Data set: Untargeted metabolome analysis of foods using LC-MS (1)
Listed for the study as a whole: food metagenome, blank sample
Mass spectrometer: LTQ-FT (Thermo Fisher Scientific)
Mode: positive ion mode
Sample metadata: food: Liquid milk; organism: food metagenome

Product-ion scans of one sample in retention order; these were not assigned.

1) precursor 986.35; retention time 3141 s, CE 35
975.2278 = 500 / 971.8778 = 214 / 969.7319 = 957 / 967.6733 = 516 / 966.7911 = 492 / 965.4191 = 502 / 957.2963 = 999 / 952.6455 = 434 / 943.2018 = 333 / 940.7679 = 278 / 936.4247 = 303 / 919.5803 = 538 / 918.7209 = 563 / 871.4766 = 376 / 863.1501 = 270 / 860.5394 = 230 / 791.8724 = 347 / 730.8636 = 333

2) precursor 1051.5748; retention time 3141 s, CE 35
1024.5591 = 108 / 1021.7875 = 153 / 1020.4119 = 289 / 1018.8905 = 999 / 1009.6144 = 553 / 1001.8270 = 282 / 972.5200 = 714 / 933.3889 = 97 / 907.3617 = 40 / 875.4186 = 629 / 796.3789 = 330 / 643.7203 = 135 / 609.4526 = 174 / 412.1743 = 178 / 390.3309 = 100

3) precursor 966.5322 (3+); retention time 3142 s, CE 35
1997.3964 = 241 / 1995.3629 = 743 / 1992.5011 = 474 / 1990.8142 = 301 / 1987.6871 = 772 / 1979.2322 = 260 / 1973.9977 = 249 / 1970.9408 = 305 / 1955.3373 = 460 / 1946.3925 = 413 / 1921.7740 = 354 / 1919.1271 = 418 / 1896.9744 = 452 / 1874.4889 = 639 / 1872.2179 = 999 / 1213.6055 = 301 / 1032.4910 = 326 / 653.4525 = 241

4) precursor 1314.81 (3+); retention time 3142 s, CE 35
1999.5240 = 55 / 1996.2540 = 43 / 1995.3605 = 64 / 1991.8196 = 999 / 1984.6407 = 55 / 1982.0011 = 82 / 1961.0861 = 41 / 1957.7654 = 82 / 1956.7848 = 78 / 1946.4143 = 49 / 1943.3534 = 437 / 1939.4923 = 184 / 1915.1688 = 38 / 1910.0413 = 54 / 1893.0109 = 45 / 1886.1737 = 53 / 1880.9041 = 36 / 1860.6321 = 58

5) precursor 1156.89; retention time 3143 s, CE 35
1140.7010 = 125 / 1134.4465 = 999 / 1132.7704 = 849 / 1110.5341 = 447 / 1107.5054 = 213 / 1095.1118 = 343 / 1081.3633 = 237 / 1055.7235 = 483 / 1051.7233 = 94 / 1034.8232 = 210 / 1009.5505 = 340 / 1001.3320 = 571 / 958.8149 = 53 / 941.2751 = 520 / 881.7902 = 137 / 782.3762 = 191 / 552.1869 = 227

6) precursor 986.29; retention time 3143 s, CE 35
984.3578 = 330 / 969.7523 = 396 / 969.1331 = 787 / 965.7246 = 999 / 936.1582 = 701 / 918.9159 = 278 / 900.0420 = 493 / 886.1624 = 524 / 884.2866 = 195 / 875.6080 = 195 / 871.9384 = 225 / 870.5782 = 275 / 869.5865 = 346 / 791.9916 = 327 / 786.9098 = 210 / 733.0798 = 249 / 682.8290 = 284 / 486.3257 = 285

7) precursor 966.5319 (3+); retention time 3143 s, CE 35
1999.7472 = 418 / 1993.9772 = 461 / 1983.9044 = 342 / 1982.7101 = 579 / 1981.0067 = 162 / 1980.2045 = 121 / 1973.0520 = 142 / 1967.4462 = 175 / 1962.8685 = 178 / 1957.9965 = 130 / 1946.1718 = 999 / 1932.0627 = 305 / 1929.9032 = 212 / 1928.2003 = 374 / 1907.9700 = 402 / 1213.7078 = 227 / 1032.6665 = 166 / 842.9860 = 240

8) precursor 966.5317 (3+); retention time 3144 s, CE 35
1995.1072 = 89 / 1987.6559 = 100 / 1978.6427 = 999 / 1977.4481 = 207 / 1971.2102 = 173 / 1970.5599 = 64 / 1969.1790 = 416 / 1922.6923 = 195 / 1894.5433 = 142 / 1880.0153 = 69 / 1838.7908 = 97 / 1810.7830 = 66 / 1213.6628 = 241 / 1122.8920 = 93 / 1063.4152 = 55 / 1032.5498 = 155 / 843.1114 = 196 / 653.3135 = 135

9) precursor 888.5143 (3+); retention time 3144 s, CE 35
1992.1801 = 582 / 1989.5504 = 386 / 1988.0643 = 546 / 1981.9025 = 317 / 1976.3756 = 999 / 1974.0531 = 234 / 1965.7260 = 182 / 1964.6550 = 805 / 1958.5472 = 310 / 1949.9110 = 225 / 1938.8615 = 692 / 1920.1879 = 493 / 1900.8127 = 295 / 1833.7678 = 562 / 1832.6483 = 261 / 1217.1675 = 335 / 849.5637 = 909 / 576.5316 = 236

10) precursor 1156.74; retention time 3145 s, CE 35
1139.7311 = 401 / 1136.8357 = 297 / 1133.1792 = 212 / 1123.1292 = 999 / 1113.3774 = 663 / 1098.2584 = 340 / 1097.5083 = 175 / 1096.2122 = 429 / 1089.8694 = 283 / 1074.7643 = 240 / 1058.2146 = 955 / 1052.2539 = 459 / 944.2795 = 617 / 825.5994 = 579 / 710.6050 = 226 / 672.4594 = 183 / 668.5884 = 604 / 446.1392 = 595

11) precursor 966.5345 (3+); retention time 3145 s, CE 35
1998.9436 = 315 / 1997.4867 = 101 / 1986.1478 = 311 / 1983.5336 = 370 / 1982.0984 = 215 / 1978.8098 = 115 / 1968.8083 = 459 / 1967.5901 = 999 / 1945.0934 = 269 / 1941.7150 = 569 / 1891.8328 = 96 / 1885.2927 = 105 / 1213.6085 = 180 / 1198.6941 = 92 / 1122.9578 = 160 / 1013.0921 = 146 / 842.8807 = 118 / 653.4619 = 148

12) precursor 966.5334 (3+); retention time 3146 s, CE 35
1988.8860 = 48 / 1985.6339 = 999 / 1968.1190 = 40 / 1967.3397 = 54 / 1966.2195 = 39 / 1938.3182 = 54 / 1933.4530 = 37 / 1881.1200 = 174 / 1811.7875 = 39 / 1214.7684 = 58 / 1213.6735 = 206 / 1123.1267 = 104 / 1032.7473 = 96 / 927.5956 = 44 / 908.9156 = 46 / 843.2149 = 110 / 834.2520 = 68 / 653.3076 = 182

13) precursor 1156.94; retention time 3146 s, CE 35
1139.4677 = 295 / 1138.0198 = 355 / 1124.5052 = 999 / 1107.8690 = 392 / 1094.5254 = 250 / 1071.6428 = 83 / 1054.3552 = 138 / 1009.5657 = 54 / 954.6438 = 97 / 843.7611 = 278 / 824.6316 = 257 / 815.4100 = 154 / 731.0930 = 130 / 730.1415 = 56 / 682.6154 = 56 / 668.1650 = 92 / 665.0382 = 94 / 637.5153 = 194

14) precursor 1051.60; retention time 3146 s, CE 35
1014.4252 = 853 / 694.3260 = 999

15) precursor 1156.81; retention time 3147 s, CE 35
1122.7202 = 999 / 1120.3398 = 254 / 1052.7148 = 388 / 1019.5292 = 59 / 998.0011 = 691 / 983.8867 = 191 / 894.4745 = 126 / 824.7391 = 262 / 764.9426 = 466 / 702.4642 = 321 / 604.7839 = 173 / 526.4523 = 132 / 518.5294 = 118

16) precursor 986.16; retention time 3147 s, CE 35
970.5216 = 289 / 969.4529 = 799 / 965.6609 = 999 / 957.4084 = 336 / 946.3711 = 264 / 918.7194 = 826 / 915.5160 = 210 / 897.5411 = 245 / 871.5875 = 284 / 870.2629 = 336 / 868.1750 = 480 / 863.3698 = 230 / 754.3337 = 232 / 742.4169 = 219 / 741.4858 = 279 / 725.1407 = 210 / 683.1559 = 230 / 658.8055 = 316

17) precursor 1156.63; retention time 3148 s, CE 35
1136.9387 = 999 / 1120.0693 = 183 / 1041.5438 = 212 / 1012.9812 = 516 / 984.7799 = 192 / 943.7036 = 182 / 658.9962 = 342

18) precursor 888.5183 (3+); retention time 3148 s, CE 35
1982.8274 = 260 / 1981.6420 = 182 / 1978.8529 = 96 / 1970.8793 = 242 / 1945.7079 = 197 / 1921.8342 = 151 / 1906.7770 = 239 / 1885.1482 = 97 / 1217.3813 = 779 / 1151.7395 = 106 / 1112.6810 = 299 / 1112.0581 = 159 / 1094.7720 = 104 / 961.7809 = 302 / 849.7676 = 999 / 812.1639 = 138 / 756.8901 = 137 / 632.9858 = 107

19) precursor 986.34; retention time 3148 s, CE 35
973.3269 = 523 / 969.6567 = 478 / 956.9609 = 999 / 956.2913 = 983 / 940.5702 = 508 / 928.1747 = 382 / 919.2144 = 718 / 863.6478 = 467 / 856.2611 = 450 / 785.8431 = 330 / 754.1050 = 387 / 748.5914 = 304 / 746.8385 = 426 / 742.3755 = 341 / 725.2566 = 757 / 708.6969 = 361 / 671.3640 = 366 / 624.2462 = 397

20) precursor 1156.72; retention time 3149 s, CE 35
1139.3547 = 48 / 1138.5067 = 999 / 1133.5316 = 101 / 1129.9736 = 384 / 1120.2202 = 50 / 1009.6719 = 115 / 1004.7498 = 55 / 953.4998 = 48 / 791.8436 = 174 / 785.7188 = 107

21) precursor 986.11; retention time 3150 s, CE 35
969.4938 = 623 / 968.3804 = 393 / 966.6738 = 343 / 965.7192 = 962 / 959.2390 = 999 / 957.1564 = 408 / 949.1802 = 442 / 947.9866 = 324 / 946.6731 = 366 / 942.3489 = 372 / 941.4250 = 814 / 940.2683 = 419 / 899.9921 = 387 / 881.8195 = 420 / 870.7394 = 324 / 868.0129 = 289 / 742.0992 = 435 / 682.4660 = 322

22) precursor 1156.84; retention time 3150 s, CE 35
1136.3171 = 43 / 1133.6074 = 331 / 1118.4937 = 999 / 1034.5345 = 65 / 990.0903 = 109 / 929.2971 = 47 / 899.0126 = 92 / 812.4658 = 43 / 755.0033 = 119 / 730.8900 = 53 / 652.4396 = 52 / 624.6102 = 166 / 549.6397 = 69

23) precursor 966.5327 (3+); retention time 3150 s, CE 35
1998.3561 = 527 / 1994.4856 = 249 / 1983.1066 = 268 / 1972.2465 = 619 / 1966.1447 = 969 / 1940.7809 = 455 / 1312.6285 = 240 / 1214.6547 = 425 / 1213.5992 = 999 / 1123.5463 = 415 / 1122.8745 = 219 / 1114.2135 = 285 / 1102.6708 = 255 / 1066.6494 = 225 / 1033.5269 = 229 / 1032.7494 = 306 / 843.3072 = 615 / 653.4099 = 829

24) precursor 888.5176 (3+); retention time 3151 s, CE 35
1999.9874 = 820 / 1991.6215 = 620 / 1990.9886 = 296 / 1989.4791 = 594 / 1985.2844 = 999 / 1981.2618 = 303 / 1979.3702 = 218 / 1977.3342 = 188 / 1972.8588 = 270 / 1964.2908 = 352 / 1956.5887 = 239 / 1948.9044 = 182 / 1945.1356 = 221 / 1919.6683 = 393 / 1512.8392 = 185 / 1217.5010 = 725 / 1112.1759 = 380 / 849.7248 = 632

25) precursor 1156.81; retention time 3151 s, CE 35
1140.0797 = 264 / 1136.4812 = 226 / 1130.1504 = 815 / 1128.1782 = 999 / 1079.3241 = 307 / 1078.6736 = 479 / 1034.5106 = 468 / 993.3192 = 141 / 988.7101 = 224 / 948.5516 = 158 / 944.4519 = 125 / 922.3407 = 202 / 899.7461 = 152 / 818.4774 = 180 / 811.1370 = 311 / 765.3710 = 353 / 722.7406 = 177 / 719.0507 = 377

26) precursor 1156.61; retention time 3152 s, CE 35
1143.4471 = 999 / 1142.4501 = 161 / 1141.4797 = 80 / 1137.9521 = 665 / 1079.9702 = 214 / 1078.7957 = 102 / 1077.7833 = 41 / 1056.4709 = 41 / 1052.3788 = 98 / 1009.9059 = 61 / 952.8647 = 80 / 946.5306 = 108 / 929.2278 = 71 / 840.9591 = 316 / 649.5135 = 61 / 383.7636 = 105

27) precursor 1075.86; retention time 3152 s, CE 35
1059.3755 = 168 / 1057.3127 = 399 / 1024.1814 = 79 / 983.9889 = 137 / 976.6777 = 79 / 907.0067 = 186 / 905.8182 = 109 / 905.0505 = 137 / 897.0768 = 999 / 742.4540 = 464 / 548.3523 = 178 / 365.9878 = 94

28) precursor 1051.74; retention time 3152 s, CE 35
1026.6533 = 383 / 1023.3553 = 114 / 1021.9490 = 736 / 1020.1838 = 340 / 1018.2930 = 758 / 1012.3525 = 999 / 1003.0247 = 555 / 1002.3528 = 187 / 939.8352 = 273 / 924.9242 = 274 / 747.5962 = 61 / 675.6643 = 229 / 628.5370 = 173

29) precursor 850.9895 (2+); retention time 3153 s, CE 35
1668.8888 = 144 / 1471.9486 = 128 / 1470.8787 = 633 / 1261.8970 = 256 / 1260.6725 = 731 / 1151.8611 = 199 / 959.8669 = 170 / 907.6255 = 147 / 806.4308 = 173 / 803.2880 = 160 / 793.0533 = 494 / 792.4304 = 999 / 742.5587 = 280 / 736.4244 = 181 / 735.8240 = 659 / 632.9838 = 199 / 550.1018 = 210 / 441.1431 = 137

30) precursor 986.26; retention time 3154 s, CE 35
970.2321 = 311 / 969.4761 = 576 / 968.4468 = 280 / 967.8376 = 330 / 965.4631 = 655 / 942.7506 = 264 / 939.9679 = 371 / 930.1609 = 509 / 929.5454 = 999 / 916.6892 = 494 / 864.7690 = 383 / 825.9302 = 399 / 825.0194 = 685 / 816.7073 = 382 / 793.3450 = 268 / 792.6743 = 320 / 786.0168 = 475 / 726.5424 = 267

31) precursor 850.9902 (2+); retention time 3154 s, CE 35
1643.5194 = 44 / 1470.8165 = 357 / 1260.6505 = 295 / 1152.0532 = 46 / 1094.9529 = 119 / 1069.4451 = 126 / 1034.5645 = 51 / 1002.4550 = 95 / 959.4705 = 100 / 898.9057 = 68 / 838.9608 = 103 / 792.3489 = 999 / 742.4133 = 44 / 735.8044 = 74 / 633.0487 = 221 / 615.9960 = 45 / 550.0071 = 97 / 441.4350 = 44

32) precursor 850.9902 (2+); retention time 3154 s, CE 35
1471.8911 = 98 / 1470.7993 = 307 / 1261.8318 = 51 / 1260.6874 = 337 / 1152.6960 = 45 / 1151.7799 = 50 / 959.4600 = 78 / 898.7316 = 98 / 803.4059 = 89 / 792.5496 = 999 / 778.4628 = 66 / 742.4884 = 93 / 735.8894 = 235 / 731.0842 = 83 / 632.9686 = 152 / 607.3247 = 42 / 550.2961 = 44 / 441.2731 = 87

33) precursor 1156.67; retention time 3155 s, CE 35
1139.6135 = 475 / 1103.8950 = 999 / 1066.3805 = 424 / 1057.0066 = 793 / 1044.7119 = 701 / 929.4200 = 756 / 911.7988 = 260 / 889.5096 = 699 / 742.6940 = 210 / 714.9094 = 323

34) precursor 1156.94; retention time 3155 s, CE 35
1124.9385 = 290 / 1123.8929 = 596 / 1119.4047 = 999 / 1116.1938 = 388 / 1112.6956 = 395 / 1079.9098 = 110 / 1074.6256 = 265 / 1051.4243 = 467 / 1034.2715 = 447 / 1027.5227 = 423 / 1008.6616 = 131 / 811.6765 = 70 / 742.7753 = 160 / 687.3313 = 85 / 410.3535 = 89 / 403.9631 = 153

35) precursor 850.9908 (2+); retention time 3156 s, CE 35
1470.8412 = 609 / 1260.7051 = 496 / 1151.7018 = 159 / 1034.7104 = 109 / 959.6197 = 198 / 898.6737 = 253 / 890.3061 = 77 / 833.5716 = 171 / 803.0363 = 148 / 792.4318 = 999 / 742.2968 = 102 / 735.8885 = 305 / 731.1347 = 175 / 632.9981 = 204 / 631.0400 = 77 / 574.4808 = 102 / 550.3097 = 132 / 441.2640 = 91

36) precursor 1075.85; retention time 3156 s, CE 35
1058.7955 = 121 / 1054.7257 = 999 / 1053.5151 = 260 / 1052.5883 = 59 / 1043.0710 = 108 / 1036.5864 = 902 / 1034.8307 = 697 / 1014.1648 = 206 / 977.6871 = 71 / 848.5889 = 34 / 832.4957 = 15 / 826.1489 = 57 / 819.6461 = 218 / 777.6506 = 19

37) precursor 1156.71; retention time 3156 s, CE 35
1088.3486 = 220 / 1029.7695 = 187 / 984.5369 = 193 / 939.0001 = 999 / 909.7418 = 493 / 787.5321 = 299 / 745.6395 = 926 / 729.5250 = 179 / 713.3090 = 225 / 692.0981 = 900 / 474.3161 = 254 / 419.1969 = 161

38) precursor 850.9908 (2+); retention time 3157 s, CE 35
1471.9303 = 138 / 1470.7877 = 224 / 1260.6875 = 433 / 1151.8999 = 65 / 1094.8009 = 91 / 1002.4052 = 50 / 972.9729 = 52 / 959.6570 = 197 / 898.7393 = 141 / 803.3793 = 152 / 792.5501 = 999 / 742.5474 = 86 / 735.9518 = 299 / 730.9728 = 72 / 633.0823 = 113 / 607.2662 = 59 / 550.2834 = 123 / 441.2253 = 113

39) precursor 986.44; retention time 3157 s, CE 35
970.7843 = 604 / 969.6436 = 759 / 965.6637 = 999 / 961.9152 = 271 / 957.4669 = 312 / 956.0232 = 356 / 941.0743 = 660 / 940.3124 = 395 / 938.3470 = 199 / 937.4561 = 376 / 927.7448 = 245 / 900.5988 = 317 / 883.6698 = 292 / 870.3242 = 740 / 848.5499 = 296 / 754.4568 = 267 / 742.5651 = 211 / 639.6165 = 287

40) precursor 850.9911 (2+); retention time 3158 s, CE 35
1470.7234 = 649 / 1260.5800 = 400 / 1246.7581 = 84 / 1151.6362 = 93 / 965.5813 = 154 / 959.5229 = 194 / 948.9710 = 92 / 945.9831 = 233 / 898.6931 = 67 / 792.4565 = 999 / 742.5201 = 197 / 735.9514 = 448 / 731.1093 = 153 / 722.0129 = 124 / 633.0536 = 318 / 625.4776 = 140 / 550.2366 = 163 / 437.3651 = 67

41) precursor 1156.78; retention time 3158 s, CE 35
1143.7792 = 592 / 1068.3085 = 863 / 1066.9856 = 597 / 1031.5854 = 362 / 1030.5602 = 999 / 953.3896 = 194 / 864.9252 = 299 / 840.5581 = 483 / 820.3760 = 260 / 777.2040 = 581 / 775.5665 = 340 / 760.5131 = 279 / 731.2735 = 175 / 698.5962 = 170 / 550.8252 = 710 / 504.9336 = 468

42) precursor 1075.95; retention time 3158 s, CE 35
1060.0627 = 100 / 1058.1428 = 69 / 1056.0917 = 467 / 1054.5458 = 615 / 1052.6917 = 374 / 1046.5756 = 159 / 1035.4224 = 999 / 979.7484 = 65 / 952.0995 = 58 / 898.6702 = 57 / 896.9783 = 167 / 862.9618 = 86 / 625.6309 = 61 / 594.2089 = 83 / 576.3955 = 124 / 534.6610 = 136 / 524.5787 = 49 / 346.3990 = 39

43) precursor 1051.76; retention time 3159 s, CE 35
1028.0990 = 999 / 1007.6946 = 272 / 904.7694 = 164 / 743.5716 = 414 / 701.4741 = 276 / 576.5188 = 129

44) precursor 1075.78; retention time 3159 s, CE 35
1035.6006 = 151 / 1030.5670 = 356 / 1000.6871 = 317 / 753.5812 = 338 / 750.1515 = 106 / 743.1943 = 999 / 708.5858 = 217 / 647.6286 = 467 / 585.7173 = 232

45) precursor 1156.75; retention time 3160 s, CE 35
1153.5427 = 117 / 1139.7128 = 109 / 1133.3973 = 58 / 1123.7178 = 460 / 1105.5745 = 472 / 1093.8937 = 999 / 1091.5342 = 256 / 1045.6128 = 604 / 1028.5796 = 238 / 969.7863 = 285 / 878.5045 = 233 / 867.9285 = 291 / 864.4429 = 81 / 788.8401 = 280 / 707.3020 = 319 / 471.2803 = 164

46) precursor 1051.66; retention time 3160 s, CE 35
1039.7737 = 50 / 1038.4745 = 308 / 1034.7540 = 842 / 1010.2015 = 751 / 994.7754 = 700 / 939.6135 = 999 / 925.1288 = 264 / 924.4504 = 215 / 907.5435 = 119 / 891.0396 = 131 / 875.2712 = 115 / 848.3334 = 489 / 777.4255 = 362 / 710.5497 = 407 / 679.0007 = 51 / 669.5075 = 217 / 502.9814 = 70 / 428.2888 = 94

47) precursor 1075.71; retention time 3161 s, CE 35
1031.8589 = 999 / 944.4952 = 594 / 682.8684 = 396 / 349.4680 = 434

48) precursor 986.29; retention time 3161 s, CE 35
970.3341 = 797 / 967.5857 = 227 / 959.8540 = 718 / 955.0811 = 774 / 943.7968 = 281 / 941.4487 = 999 / 932.3368 = 392 / 925.8882 = 423 / 917.7052 = 243 / 899.5696 = 247 / 866.1150 = 847 / 825.8691 = 271 / 794.6547 = 296 / 791.9980 = 535 / 742.8661 = 240 / 624.4998 = 192 / 616.4037 = 429 / 554.5576 = 220

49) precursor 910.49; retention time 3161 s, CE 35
897.8797 = 177 / 897.1102 = 531 / 896.3888 = 999 / 891.2926 = 227 / 888.8373 = 311 / 887.7822 = 733 / 868.2787 = 135 / 867.6176 = 237 / 865.5051 = 459 / 863.9523 = 183 / 856.0984 = 156 / 844.7424 = 684 / 839.1824 = 530 / 760.4501 = 230 / 759.7790 = 454 / 742.6283 = 153 / 620.0271 = 293 / 342.1376 = 134

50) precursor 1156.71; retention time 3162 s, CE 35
1128.2000 = 181 / 1127.4038 = 81 / 1126.3040 = 999 / 1124.4077 = 380 / 1091.5930 = 178 / 994.2904 = 230 / 977.9668 = 100 / 837.7574 = 109

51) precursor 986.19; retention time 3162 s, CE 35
967.8337 = 94 / 965.5105 = 999 / 964.2098 = 196 / 962.6282 = 280 / 961.5786 = 614 / 905.5806 = 143 / 899.8865 = 210 / 877.6115 = 785 / 871.1503 = 191 / 849.4788 = 119 / 836.2125 = 239 / 791.7480 = 209 / 771.8895 = 379 / 744.5840 = 122 / 743.5366 = 141 / 653.6926 = 198 / 601.7289 = 100 / 576.3464 = 177

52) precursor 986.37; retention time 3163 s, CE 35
969.8412 = 334 / 966.2805 = 320 / 965.5483 = 335 / 953.1707 = 280 / 949.4744 = 279 / 941.5334 = 999 / 886.9127 = 182 / 878.3922 = 194 / 871.8005 = 189 / 870.2714 = 245 / 865.2092 = 394 / 864.5044 = 218 / 849.4531 = 214 / 825.6167 = 296 / 792.4845 = 248 / 754.5797 = 218 / 719.3577 = 239 / 672.8011 = 190

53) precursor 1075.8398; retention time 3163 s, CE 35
1065.4255 = 96 / 1055.7483 = 220 / 1054.4470 = 999 / 1042.6542 = 358 / 1012.7361 = 73 / 990.5090 = 143 / 973.9463 = 83 / 894.2712 = 30 / 666.2363 = 101 / 633.2831 = 30 / 594.6949 = 33 / 358.3610 = 93

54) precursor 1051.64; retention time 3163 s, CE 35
1034.7559 = 856 / 1027.1345 = 202 / 965.7205 = 141 / 937.4291 = 561 / 830.0326 = 289 / 801.4780 = 999 / 639.3487 = 142

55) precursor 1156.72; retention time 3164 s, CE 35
1136.7592 = 999 / 1096.9395 = 138 / 1052.6401 = 126 / 1041.0151 = 779 / 973.7671 = 856 / 911.9691 = 124 / 856.0927 = 158 / 837.5781 = 92 / 797.7557 = 65 / 766.6179 = 71 / 742.5131 = 148 / 655.5208 = 268 / 612.5801 = 177 / 580.1884 = 257 / 358.4404 = 59

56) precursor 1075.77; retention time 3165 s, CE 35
1060.1611 = 667 / 1048.0651 = 999 / 938.7592 = 314 / 883.6566 = 185 / 826.5101 = 200 / 526.3298 = 264 / 395.3324 = 322

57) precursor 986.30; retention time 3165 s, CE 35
969.4294 = 999 / 965.4460 = 531 / 959.0612 = 318 / 953.3640 = 131 / 942.7333 = 381 / 938.0811 = 142 / 933.6172 = 134 / 903.0905 = 145 / 900.6578 = 132 / 885.4142 = 103 / 882.3105 = 239 / 867.9717 = 313 / 855.8083 = 285 / 839.5677 = 101 / 792.2391 = 138 / 743.5189 = 169 / 725.5953 = 113 / 495.3864 = 122

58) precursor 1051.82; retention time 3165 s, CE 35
1034.3993 = 126 / 915.3490 = 100 / 899.5944 = 362 / 798.0533 = 999 / 792.0864 = 95 / 714.5997 = 481 / 594.2996 = 61

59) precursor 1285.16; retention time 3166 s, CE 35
1266.2766 = 999 / 1256.3162 = 128 / 1239.0339 = 144 / 1204.2993 = 186 / 1162.1014 = 216 / 1153.7625 = 164 / 1151.8943 = 152 / 1105.1768 = 450 / 1094.6594 = 309 / 989.7778 = 329 / 977.5154 = 291 / 732.1874 = 479 / 668.4307 = 101 / 574.5878 = 112 / 507.5983 = 410

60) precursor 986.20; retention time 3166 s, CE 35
968.0918 = 76 / 965.5404 = 999 / 942.6161 = 171 / 941.5210 = 351 / 884.5964 = 175 / 868.3855 = 561 / 829.9124 = 102 / 755.2860 = 152 / 743.1732 = 99 / 730.8661 = 122 / 725.7864 = 130 / 707.1116 = 95 / 683.1836 = 159 / 634.1781 = 83 / 633.1244 = 185 / 610.7433 = 84 / 589.9939 = 128 / 495.8305 = 134
